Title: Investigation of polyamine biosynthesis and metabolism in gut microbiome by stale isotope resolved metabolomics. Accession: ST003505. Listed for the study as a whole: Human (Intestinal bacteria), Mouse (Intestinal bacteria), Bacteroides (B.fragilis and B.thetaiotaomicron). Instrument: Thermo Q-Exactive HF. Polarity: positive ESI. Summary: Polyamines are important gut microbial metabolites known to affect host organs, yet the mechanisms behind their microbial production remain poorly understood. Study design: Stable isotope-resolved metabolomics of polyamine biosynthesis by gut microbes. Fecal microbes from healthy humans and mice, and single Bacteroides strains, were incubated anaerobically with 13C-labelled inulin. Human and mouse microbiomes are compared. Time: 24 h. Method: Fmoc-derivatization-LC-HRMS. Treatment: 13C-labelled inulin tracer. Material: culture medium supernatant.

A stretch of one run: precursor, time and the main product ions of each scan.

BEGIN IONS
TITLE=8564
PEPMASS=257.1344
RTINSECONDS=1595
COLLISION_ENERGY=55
136.187 100
118.248 84
100.586 85
83.331 88
60.063 70
58.517 61
52.646 75
51.560 67
END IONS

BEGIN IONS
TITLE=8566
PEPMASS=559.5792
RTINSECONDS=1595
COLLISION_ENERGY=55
510.001 96
331.498 97
83.845 100
78.562 93
66.095 76
63.674 75
60.464 92
END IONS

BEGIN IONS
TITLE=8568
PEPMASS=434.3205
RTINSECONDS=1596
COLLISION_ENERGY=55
179.938 100
97.219 92
83.819 89
66.254 84
66.065 87
60.427 87
57.024 97
END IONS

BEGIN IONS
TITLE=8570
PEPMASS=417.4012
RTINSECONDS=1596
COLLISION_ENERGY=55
337.982 80
270.287 100
215.992 79
143.076 83
89.986 74
71.065 76
END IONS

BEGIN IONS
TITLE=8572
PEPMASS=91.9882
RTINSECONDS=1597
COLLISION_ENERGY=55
63.523 98
53.327 90
50.464 100
END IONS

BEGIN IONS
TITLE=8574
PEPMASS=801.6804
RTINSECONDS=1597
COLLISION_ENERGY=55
694.694 100
373.727 88
230.763 86
206.002 93
END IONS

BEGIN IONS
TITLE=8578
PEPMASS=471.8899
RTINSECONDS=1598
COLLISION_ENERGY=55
168.846 92
160.293 100
90.138 95
76.473 71
62.608 79
62.289 91
50.854 70
END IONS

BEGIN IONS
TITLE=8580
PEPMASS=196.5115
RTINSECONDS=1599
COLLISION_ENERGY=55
131.373 87
123.383 95
114.249 88
87.090 79
85.088 75
79.401 78
63.615 81
59.275 100
50.236 81
END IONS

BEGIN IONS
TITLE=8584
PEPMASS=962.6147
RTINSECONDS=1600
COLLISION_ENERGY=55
752.278 88
510.947 100
247.082 90
195.189 85
151.893 85
83.088 91
END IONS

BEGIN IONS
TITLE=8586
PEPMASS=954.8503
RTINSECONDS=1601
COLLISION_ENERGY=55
897.143 93
847.902 84
835.841 90
803.630 90
769.610 100
572.719 78
547.858 84
472.374 82
115.032 83
END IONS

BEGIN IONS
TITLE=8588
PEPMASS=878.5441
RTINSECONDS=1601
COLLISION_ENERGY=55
691.818 88
623.691 100
337.406 81
121.891 87
END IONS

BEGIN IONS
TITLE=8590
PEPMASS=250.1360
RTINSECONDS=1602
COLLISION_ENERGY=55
212.776 84
195.081 100
176.886 90
128.138 80
END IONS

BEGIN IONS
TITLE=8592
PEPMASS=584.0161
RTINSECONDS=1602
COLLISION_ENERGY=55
538.090 99
517.344 100
201.049 75
187.870 80
END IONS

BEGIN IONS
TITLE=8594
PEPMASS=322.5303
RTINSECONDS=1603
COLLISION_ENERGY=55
120.233 99
98.303 84
67.426 100
66.298 70
61.535 74
END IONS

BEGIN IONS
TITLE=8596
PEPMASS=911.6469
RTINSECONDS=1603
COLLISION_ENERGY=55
803.974 90
796.104 91
743.655 100
364.021 88
180.966 99
93.985 73
65.961 79
END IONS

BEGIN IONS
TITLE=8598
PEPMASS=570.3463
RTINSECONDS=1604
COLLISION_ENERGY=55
406.335 100
106.837 84
105.075 98
104.916 92
92.726 89
80.383 82
71.850 77
57.121 78
53.336 85
END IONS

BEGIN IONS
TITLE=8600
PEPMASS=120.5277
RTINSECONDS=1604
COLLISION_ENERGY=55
109.487 94
76.962 100
71.447 83
62.458 92
61.695 100
60.616 77
52.559 90
END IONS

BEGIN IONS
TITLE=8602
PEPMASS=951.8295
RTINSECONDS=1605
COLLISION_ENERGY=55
596.826 100
575.907 96
425.963 88
188.151 85
183.000 97
96.859 76
END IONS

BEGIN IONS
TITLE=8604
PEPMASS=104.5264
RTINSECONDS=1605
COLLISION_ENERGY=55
99.960 100
80.707 97
62.272 88
61.437 86
END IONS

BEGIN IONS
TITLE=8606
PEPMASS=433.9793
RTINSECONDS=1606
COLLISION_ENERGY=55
431.419 100
402.029 79
152.188 81
149.524 74
139.408 72
121.436 79
END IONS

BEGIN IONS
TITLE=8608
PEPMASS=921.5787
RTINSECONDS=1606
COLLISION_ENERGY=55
359.563 100
255.484 96
162.567 87
133.077 90
104.934 87
95.081 97
85.742 82
83.422 94
END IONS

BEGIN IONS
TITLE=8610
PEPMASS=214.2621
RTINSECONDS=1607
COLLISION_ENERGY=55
105.878 100
70.900 96
61.087 79
58.974 94
END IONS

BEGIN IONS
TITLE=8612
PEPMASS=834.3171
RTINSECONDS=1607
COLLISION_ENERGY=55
412.633 94
351.010 97
297.968 100
296.540 95
136.644 90
73.604 76
73.567 83
73.420 74
END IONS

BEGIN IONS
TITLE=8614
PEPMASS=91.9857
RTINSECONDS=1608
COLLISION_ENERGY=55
77.098 80
71.606 100
58.613 79
END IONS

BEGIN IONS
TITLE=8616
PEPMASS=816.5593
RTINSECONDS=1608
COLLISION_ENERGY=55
695.593 89
409.162 100
250.112 83
156.961 94
END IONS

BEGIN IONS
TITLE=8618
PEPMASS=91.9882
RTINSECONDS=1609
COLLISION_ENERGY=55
71.455 91
66.822 93
54.858 93
51.294 100
END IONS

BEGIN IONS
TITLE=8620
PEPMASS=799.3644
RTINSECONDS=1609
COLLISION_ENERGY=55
544.976 92
481.523 89
182.500 95
124.303 100
113.776 88
87.564 76
86.636 88
64.216 80
61.417 79
END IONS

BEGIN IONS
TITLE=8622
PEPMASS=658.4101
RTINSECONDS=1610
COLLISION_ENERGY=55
633.057 88
588.094 100
448.849 69
204.113 70
END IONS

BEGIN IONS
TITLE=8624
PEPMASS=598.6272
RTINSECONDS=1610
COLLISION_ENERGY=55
158.234 99
149.481 71
126.645 100
86.846 72
73.305 79
54.915 56
50.788 64
END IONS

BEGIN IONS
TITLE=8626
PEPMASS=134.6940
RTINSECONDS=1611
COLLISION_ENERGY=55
84.973 100
75.981 92
53.995 86
51.057 97
END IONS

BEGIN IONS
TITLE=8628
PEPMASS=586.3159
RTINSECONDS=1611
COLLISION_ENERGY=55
502.467 82
454.965 90
442.251 84
405.167 100
331.099 88
218.751 82
90.051 74
70.089 76
65.946 67
END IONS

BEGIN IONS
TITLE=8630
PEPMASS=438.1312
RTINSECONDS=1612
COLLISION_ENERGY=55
433.423 86
405.316 86
376.439 100
56.923 61
55.998 74
END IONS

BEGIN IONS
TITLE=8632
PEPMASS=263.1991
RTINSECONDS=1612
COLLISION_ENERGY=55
174.679 85
154.824 100
130.720 95
71.104 78
66.237 73
59.681 72
54.539 78
END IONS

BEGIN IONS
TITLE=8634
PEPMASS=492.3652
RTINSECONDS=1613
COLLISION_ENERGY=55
426.154 80
270.655 89
172.279 75
145.046 76
127.855 74
117.657 80
83.785 81
82.164 74
80.617 100
60.159 76
57.447 91
END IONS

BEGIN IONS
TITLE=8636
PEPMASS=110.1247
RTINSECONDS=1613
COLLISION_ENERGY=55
103.987 97
92.270 97
83.835 99
68.971 100
54.151 83
50.859 90
END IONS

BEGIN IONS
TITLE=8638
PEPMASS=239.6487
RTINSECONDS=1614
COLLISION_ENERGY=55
205.201 100
104.085 88
78.300 86
74.495 87
63.247 81
53.978 79
END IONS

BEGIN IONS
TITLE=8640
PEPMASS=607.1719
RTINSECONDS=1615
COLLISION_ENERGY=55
302.962 100
248.455 92
89.515 73
85.176 69
79.033 74
69.625 65
69.433 77
66.759 72
65.245 78
55.331 62
54.589 72
END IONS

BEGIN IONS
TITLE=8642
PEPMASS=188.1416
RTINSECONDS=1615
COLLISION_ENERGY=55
115.043 82
103.283 85
66.843 100
64.748 99
54.290 72
END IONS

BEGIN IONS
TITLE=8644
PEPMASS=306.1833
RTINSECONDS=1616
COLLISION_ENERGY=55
296.989 81
286.325 100
200.518 85
101.127 99
71.715 73
71.124 75
67.580 86
59.486 82
53.621 67
END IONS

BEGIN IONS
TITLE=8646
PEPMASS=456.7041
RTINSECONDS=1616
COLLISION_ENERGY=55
270.866 88
219.269 94
130.727 100
102.261 73
94.854 93
70.148 77
END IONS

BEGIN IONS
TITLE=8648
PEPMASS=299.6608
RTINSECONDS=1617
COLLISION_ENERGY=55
242.877 86
225.502 79
224.436 76
178.805 100
89.511 86
70.449 80
66.834 84
58.017 86
END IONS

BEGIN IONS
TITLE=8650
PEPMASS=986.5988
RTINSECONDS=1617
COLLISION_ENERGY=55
470.706 100
158.912 85
134.053 96
128.984 88
112.904 100
END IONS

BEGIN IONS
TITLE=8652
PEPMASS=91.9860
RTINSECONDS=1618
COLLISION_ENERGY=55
90.318 97
75.923 92
63.591 100
54.010 85
END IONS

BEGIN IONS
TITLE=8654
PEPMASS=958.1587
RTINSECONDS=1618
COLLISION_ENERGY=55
934.743 100
844.293 87
260.104 75
69.907 64
END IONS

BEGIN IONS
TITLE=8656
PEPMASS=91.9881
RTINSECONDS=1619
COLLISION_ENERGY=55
86.277 100
68.315 79
67.732 82
57.518 75
57.305 98
56.638 74
55.750 76
55.646 77
END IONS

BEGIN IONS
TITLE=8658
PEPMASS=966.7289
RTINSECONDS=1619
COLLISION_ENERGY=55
360.333 94
284.603 100
104.272 95
70.221 85
END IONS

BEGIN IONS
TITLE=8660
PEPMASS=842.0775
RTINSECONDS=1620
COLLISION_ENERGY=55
506.564 95
199.674 100
128.790 93
87.745 90
83.501 92
74.546 84
END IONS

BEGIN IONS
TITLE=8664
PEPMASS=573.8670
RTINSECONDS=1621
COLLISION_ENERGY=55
147.217 91
114.051 96
111.561 94
104.673 100
90.886 83
67.683 90
58.608 85
53.638 86
50.367 80
END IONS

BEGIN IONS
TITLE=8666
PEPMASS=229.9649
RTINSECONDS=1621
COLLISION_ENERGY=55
181.609 100
150.946 97
140.890 90
111.961 90
108.400 97
106.786 90
82.571 96
69.164 90
68.502 88
59.851 77
59.594 75
55.284 84
55.145 94
END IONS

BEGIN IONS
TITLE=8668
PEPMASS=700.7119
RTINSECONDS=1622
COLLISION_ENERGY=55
636.253 100
586.830 89
584.899 82
353.438 77
339.413 69
125.067 70
END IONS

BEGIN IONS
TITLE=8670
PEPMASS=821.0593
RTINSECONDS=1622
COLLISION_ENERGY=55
640.471 100
484.747 77
241.833 79
229.845 82
131.118 79
END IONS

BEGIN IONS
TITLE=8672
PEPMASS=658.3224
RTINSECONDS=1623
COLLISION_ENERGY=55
466.898 97
363.360 100
351.688 86
74.060 82
73.921 89
END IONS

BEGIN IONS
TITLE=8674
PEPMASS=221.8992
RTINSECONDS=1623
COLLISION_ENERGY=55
194.559 100
152.248 98
93.073 88
71.794 95
END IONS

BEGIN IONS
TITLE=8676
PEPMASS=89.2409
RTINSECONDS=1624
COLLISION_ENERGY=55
84.297 96
58.238 100
51.498 91
END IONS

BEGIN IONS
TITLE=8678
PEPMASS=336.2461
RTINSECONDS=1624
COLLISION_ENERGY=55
275.758 85
215.523 94
123.943 87
122.686 100
108.710 82
83.042 81
63.461 78
62.534 76
62.142 78
50.333 68
END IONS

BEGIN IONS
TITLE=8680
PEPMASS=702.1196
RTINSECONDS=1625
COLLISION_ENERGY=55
512.673 100
196.102 92
181.035 87
121.717 86
93.274 96
75.146 92
61.241 79
57.219 73
52.574 77
50.606 72
END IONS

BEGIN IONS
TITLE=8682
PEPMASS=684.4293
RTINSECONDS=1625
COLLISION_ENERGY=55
285.707 100
256.789 88
114.915 88
54.065 75
END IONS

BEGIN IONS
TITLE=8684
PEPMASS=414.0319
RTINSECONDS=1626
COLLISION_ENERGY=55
158.050 98
126.062 100
88.349 90
86.633 91
76.737 77
71.382 93
56.784 75
52.304 72
END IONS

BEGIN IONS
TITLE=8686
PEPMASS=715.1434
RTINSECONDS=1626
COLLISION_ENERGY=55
327.963 100
207.088 95
167.175 98
117.094 96
69.990 89
END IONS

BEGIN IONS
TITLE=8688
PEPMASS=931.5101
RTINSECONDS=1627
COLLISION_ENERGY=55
900.535 95
329.312 100
210.806 85
144.822 73
118.846 73
END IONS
